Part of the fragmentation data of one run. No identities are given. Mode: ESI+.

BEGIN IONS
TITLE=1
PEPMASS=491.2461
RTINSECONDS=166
104.055 38
120.080 41
121.087 9
136.076 23
149.072 8
156.804 10
176.079 10
181.096 18
183.152 10
201.109 60
202.113 10
204.102 9
217.133 72
221.088 9
227.114 9
229.108 67
230.157 13
244.130 12
245.133 78
246.130 11
247.156 10
261.127 18
263.144 51
302.154 8
314.171 11
328.174 12
330.117 10
344.184 9
345.154 10
358.159 14
359.148 13
363.255 13
371.182 9
376.171 100
377.179 9
378.177 12
END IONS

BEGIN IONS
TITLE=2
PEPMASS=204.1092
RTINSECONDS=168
89.036 7
105.046 6
106.068 7
116.054 6
130.062 16
131.070 7
144.041 16
145.052 6
158.065 14
159.071 100
160.071 10
161.046 8
162.057 24
163.053 6
172.077 62
173.085 7
175.062 6
186.099 11
187.097 10
202.123 30
END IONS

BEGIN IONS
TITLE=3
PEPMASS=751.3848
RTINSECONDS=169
120.084 8
166.091 19
169.136 32
181.099 18
197.127 16
198.134 9
199.106 11
208.082 7
209.095 20
210.091 11
227.108 12
233.129 32
234.152 9
255.146 7
261.129 40
263.142 87
264.146 9
279.025 6
293.118 10
326.173 41
327.170 10
342.178 22
360.198 24
362.198 7
374.173 12
391.682 7
392.188 12
426.214 9
440.251 7
461.236 16
471.211 8
489.236 100
490.236 17
514.481 8
588.304 10
589.298 8
END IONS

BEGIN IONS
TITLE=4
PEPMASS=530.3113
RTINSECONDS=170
120.083 8
127.088 17
155.083 37
183.150 4
217.136 10
229.157 100
230.161 11
245.131 6
284.140 6
286.177 7
383.230 9
END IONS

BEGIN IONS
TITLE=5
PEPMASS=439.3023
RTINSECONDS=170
86.098 7
98.062 6
116.074 5
147.055 5
159.078 4
183.151 23
194.137 4
197.159 4
211.143 17
212.147 8
223.074 5
226.157 6
229.156 100
230.158 14
231.169 4
232.081 7
233.150 5
245.076 5
270.027 4
286.145 4
308.193 7
326.208 68
327.217 12
328.215 4
391.177 5
END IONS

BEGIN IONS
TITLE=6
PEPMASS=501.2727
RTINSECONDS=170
70.068 8
119.060 7
120.077 7
136.080 9
155.081 42
173.097 8
183.151 23
184.080 8
199.097 7
211.144 12
213.091 26
214.092 8
217.132 16
225.119 8
229.100 17
230.116 100
231.118 8
233.129 15
239.140 8
240.170 9
245.131 20
252.140 16
261.128 12
269.171 11
284.148 10
301.200 14
302.162 9
337.225 28
352.139 8
353.228 7
365.213 9
399.202 12
402.042 9
408.190 18
409.184 11
476.268 9
END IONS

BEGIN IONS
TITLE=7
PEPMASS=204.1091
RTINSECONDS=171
92.050 5
130.062 4
131.081 8
146.059 5
158.065 14
159.068 100
160.075 24
161.074 4
172.080 7
175.063 5
202.126 45
END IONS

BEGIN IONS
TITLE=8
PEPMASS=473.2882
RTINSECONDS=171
70.066 19
121.085 8
147.078 6
172.042 6
183.151 5
204.074 5
211.173 8
213.095 6
217.136 42
229.155 100
230.160 14
231.150 6
240.099 6
245.094 9
247.050 7
248.048 9
248.128 5
253.103 5
293.289 8
307.707 6
310.172 6
344.124 5
376.208 9
377.222 6
385.174 6
387.078 8
424.194 5
425.245 5
459.218 5
461.009 7
END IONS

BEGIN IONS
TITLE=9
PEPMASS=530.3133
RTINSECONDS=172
127.090 17
155.084 28
229.158 100
230.160 8
284.141 5
END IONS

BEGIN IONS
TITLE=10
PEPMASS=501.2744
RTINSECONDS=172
70.066 12
127.089 5
133.059 4
136.076 21
155.082 41
183.098 8
183.149 17
184.079 6
188.110 6
204.140 8
205.142 5
213.088 29
217.134 21
229.102 13
230.115 100
231.115 8
233.133 20
240.172 14
245.132 14
252.137 12
261.126 14
301.189 8
302.152 4
329.179 5
337.225 27
338.223 5
363.180 4
365.218 8
371.212 5
399.203 5
END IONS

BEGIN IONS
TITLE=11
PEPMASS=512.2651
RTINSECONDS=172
119.060 12
120.078 10
136.078 100
163.083 12
165.067 13
181.147 10
211.146 10
217.138 43
218.142 13
229.149 16
233.126 11
240.181 10
245.136 28
252.128 14
255.115 20
261.123 19
272.148 10
279.142 11
336.236 11
337.218 16
346.683 12
359.206 46
360.204 17
372.668 12
384.199 15
385.700 12
386.214 12
416.236 10
430.703 12
439.198 12
440.241 10
458.235 13
463.256 12
467.739 14
484.265 15
506.283 28
END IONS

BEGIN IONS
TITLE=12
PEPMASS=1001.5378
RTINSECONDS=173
120.084 15
155.082 12
183.149 39
211.149 14
213.086 13
217.139 13
229.155 23
230.114 73
231.120 15
233.129 29
240.169 19
245.128 29
246.127 9
252.135 46
253.144 12
261.127 26
290.157 9
302.153 18
337.224 100
338.224 12
343.190 11
365.219 82
366.218 21
390.177 25
399.201 13
440.245 10
477.243 13
484.291 14
500.282 14
505.230 12
528.282 11
530.300 12
594.323 75
595.329 28
744.413 14
772.401 21
END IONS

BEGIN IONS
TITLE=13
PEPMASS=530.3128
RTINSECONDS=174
127.089 16
155.084 25
229.158 100
230.160 10
284.143 6
END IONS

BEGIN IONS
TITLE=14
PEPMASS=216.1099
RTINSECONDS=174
115.053 6
116.054 6
130.076 5
142.075 6
144.041 7
145.052 11
154.083 6
159.066 7
161.103 6
162.057 7
168.069 5
170.061 9
171.068 14
172.076 16
173.081 6
174.081 5
175.065 6
177.019 5
182.095 8
183.072 18
184.074 21
184.993 5
185.080 10
186.052 10
187.062 6
188.057 5
196.087 5
198.094 100
199.099 20
200.074 5
202.085 4
END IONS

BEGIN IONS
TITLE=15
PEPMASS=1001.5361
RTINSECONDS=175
136.080 11
155.086 12
183.148 19
184.152 8
211.145 14
217.124 18
229.160 10
230.112 57
233.126 22
240.174 8
245.131 12
252.134 45
261.125 23
269.159 7
301.192 7
302.148 12
337.229 100
338.232 19
365.219 79
366.212 9
390.195 10
399.197 15
408.186 13
440.249 10
476.263 8
477.242 16
484.294 10
495.291 8
497.267 8
525.908 9
577.295 14
594.327 49
595.322 31
609.348 9
754.896 8
772.399 13
END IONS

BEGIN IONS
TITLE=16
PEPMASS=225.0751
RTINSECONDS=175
153.043 5
179.061 100
180.064 18
181.070 6
207.056 25
208.061 9
END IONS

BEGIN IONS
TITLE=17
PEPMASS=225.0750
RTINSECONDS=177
128.056 8
152.050 12
170.062 9
179.061 100
180.060 20
197.067 6
207.059 30
210.092 4
END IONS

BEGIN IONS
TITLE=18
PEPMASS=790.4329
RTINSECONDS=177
136.074 19
155.080 13
184.102 9
211.090 8
215.147 10
217.142 10
229.159 47
233.134 9
245.123 18
252.131 7
261.123 25
268.104 9
270.154 6
286.181 36
318.153 7
320.118 10
332.112 7
360.205 11
365.208 9
383.234 100
384.233 19
399.204 8
409.194 11
419.169 7
434.204 8
448.437 12
452.265 7
455.225 7
505.223 8
506.245 8
523.674 10
530.295 16
531.271 7
544.234 8
630.737 9
677.334 7
END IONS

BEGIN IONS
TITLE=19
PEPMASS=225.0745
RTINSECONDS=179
102.031 6
129.046 4
152.049 4
153.042 6
170.050 5
179.063 100
180.063 27
181.077 7
182.118 4
197.074 10
201.081 5
207.057 40
208.064 5
210.092 5
END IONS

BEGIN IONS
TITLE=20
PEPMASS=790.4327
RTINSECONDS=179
70.061 7
120.085 4
136.076 14
155.082 17
211.155 4
217.141 7
229.157 36
230.148 5
233.034 5
233.129 18
245.128 15
261.123 11
286.180 34
287.177 5
292.188 5
318.140 8
337.219 4
383.229 100
384.231 20
391.182 7
408.193 9
409.194 6
530.298 12
535.275 5
562.269 8
627.374 6
677.362 5
END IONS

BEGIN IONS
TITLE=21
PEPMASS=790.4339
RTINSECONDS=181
120.085 10
136.078 9
155.083 25
217.135 9
229.157 69
230.158 12
233.130 13
245.133 9
252.136 5
261.126 16
268.167 4
270.150 5
286.180 27
337.223 9
383.230 100
384.233 22
390.184 8
391.184 4
408.191 13
505.243 8
530.299 9
562.263 6
END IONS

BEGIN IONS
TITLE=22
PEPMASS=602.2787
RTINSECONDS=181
86.096 5
116.074 12
120.084 4
167.086 9
168.080 6
183.160 4
188.136 6
212.141 6
215.091 15
216.121 5
217.135 100
218.140 28
226.177 5
243.080 7
245.129 48
246.130 13
257.097 10
258.107 5
263.127 6
264.136 5
273.095 6
293.158 6
299.103 5
312.133 5
340.133 33
360.190 15
371.820 4
459.205 4
481.291 5
531.903 5
END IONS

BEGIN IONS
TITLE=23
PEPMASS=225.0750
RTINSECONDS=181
153.051 6
170.058 5
179.062 100
180.066 16
181.076 6
196.087 6
197.075 5
207.058 29
END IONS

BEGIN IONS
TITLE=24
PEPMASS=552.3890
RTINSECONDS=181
70.064 7
86.098 11
114.098 4
132.090 5
156.086 4
165.151 4
183.152 56
211.147 64
212.151 8
214.139 4
218.146 4
229.156 100
230.157 9
306.225 6
324.222 8
336.037 5
337.230 5
344.195 4
358.146 4
439.306 5
END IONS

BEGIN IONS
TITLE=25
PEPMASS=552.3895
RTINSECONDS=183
183.151 18
184.155 7
211.147 61
229.155 100
230.160 9
306.221 5
324.235 10
439.296 6
END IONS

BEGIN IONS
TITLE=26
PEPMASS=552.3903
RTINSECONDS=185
70.065 7
183.150 26
211.145 52
212.152 7
229.156 100
230.156 7
231.160 5
324.230 7
342.248 5
END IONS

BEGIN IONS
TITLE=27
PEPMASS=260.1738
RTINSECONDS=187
81.068 14
102.088 19
103.057 14
105.046 11
130.069 12
133.059 17
144.041 17
146.062 19
147.066 35
158.065 33
159.068 97
160.077 14
162.053 32
171.099 10
172.076 40
174.055 16
175.062 100
176.074 15
177.078 17
181.070 17
186.090 71
187.080 10
188.073 38
189.081 11
201.072 15
207.054 14
242.141 11
248.139 11
258.158 18
END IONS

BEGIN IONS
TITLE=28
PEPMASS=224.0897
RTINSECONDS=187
152.053 5
153.044 7
179.062 100
180.064 12
181.078 4
197.073 4
207.057 42
208.053 6
END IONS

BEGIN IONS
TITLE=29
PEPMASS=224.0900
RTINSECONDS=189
153.045 8
170.065 4
179.061 100
180.063 18
197.071 5
207.057 31
208.059 6
END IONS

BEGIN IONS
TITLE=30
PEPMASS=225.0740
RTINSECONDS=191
120.042 6
138.023 5
150.038 4
152.051 10
153.067 6
171.091 5
172.084 4
178.035 10
179.062 100
180.071 9
207.059 43
208.064 8
225.077 24
END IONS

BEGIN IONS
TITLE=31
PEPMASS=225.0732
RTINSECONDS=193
67.063 7
86.991 12
117.058 6
120.048 20
128.049 7
129.039 7
150.038 4
152.047 17
153.043 11
156.062 8
161.021 5
169.079 5
170.052 9
171.065 7
178.035 68
179.062 100
180.065 16
184.084 5
191.967 7
197.074 13
207.058 30
207.136 5
208.098 6
END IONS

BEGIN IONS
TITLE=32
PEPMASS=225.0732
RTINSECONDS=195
152.048 4
153.051 4
166.067 4
178.030 10
179.059 100
180.065 14
197.082 4
207.056 31
END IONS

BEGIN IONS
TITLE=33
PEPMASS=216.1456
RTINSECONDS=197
120.042 8
130.069 23
146.082 11
158.057 10
159.070 100
160.070 6
172.078 16
173.089 9
174.096 11
184.075 7
200.075 8
201.062 8
END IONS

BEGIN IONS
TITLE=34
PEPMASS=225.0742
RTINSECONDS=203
120.049 4
152.051 11
153.050 5
159.070 7
170.063 7
179.062 100
180.067 16
197.073 7
207.057 51
END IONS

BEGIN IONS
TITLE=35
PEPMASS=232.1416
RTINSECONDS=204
130.069 10
144.048 12
147.062 15
158.066 14
159.068 100
160.068 12
162.058 11
172.077 38
173.077 10
175.064 59
176.078 23
186.092 34
214.119 15
230.149 16
END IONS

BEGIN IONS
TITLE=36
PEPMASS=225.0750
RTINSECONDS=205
152.050 8
179.062 100
180.064 18
197.072 7
207.057 31
208.060 6
END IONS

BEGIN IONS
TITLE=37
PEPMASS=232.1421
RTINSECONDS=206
89.042 5
93.056 5
116.052 6
130.068 31
134.061 5
144.054 4
146.067 12
147.093 5
149.048 4
157.051 7
158.062 19
159.068 100
160.074 20
161.062 5
162.055 30
172.074 31
173.080 14
174.054 6
175.062 15
184.071 5
185.079 6
186.091 79
200.107 5
204.110 5
214.116 7
END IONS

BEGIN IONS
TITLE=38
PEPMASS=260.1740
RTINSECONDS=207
118.071 4
130.068 6
134.061 5
142.987 4
146.062 28
147.067 16
158.061 22
159.070 73
160.073 15
162.057 24
172.077 17
175.064 100
176.072 14
183.074 4
184.074 4
186.090 42
187.093 7
188.070 12
189.080 7
199.097 5
200.102 4
214.128 5
258.155 14
END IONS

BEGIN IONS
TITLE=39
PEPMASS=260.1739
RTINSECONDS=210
130.066 5
146.064 7
147.069 17
148.077 5
158.064 12
159.069 52
160.070 5
162.054 23
172.078 31
175.064 100
176.068 27
177.069 6
184.079 4
186.091 20
187.096 7
188.070 8
189.074 8
190.079 5
198.097 4
214.127 6
242.159 6
258.144 5
END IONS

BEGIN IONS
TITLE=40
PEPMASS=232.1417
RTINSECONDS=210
146.063 16
162.058 4
175.065 100
176.069 6
188.074 8
226.857 6
230.143 5
END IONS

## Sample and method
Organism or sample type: Pseudomonas aeruginosa
Acquired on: microTOF LC
Genotype: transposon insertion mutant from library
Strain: PA14
Extract: ethyl acetate/methanol
Study: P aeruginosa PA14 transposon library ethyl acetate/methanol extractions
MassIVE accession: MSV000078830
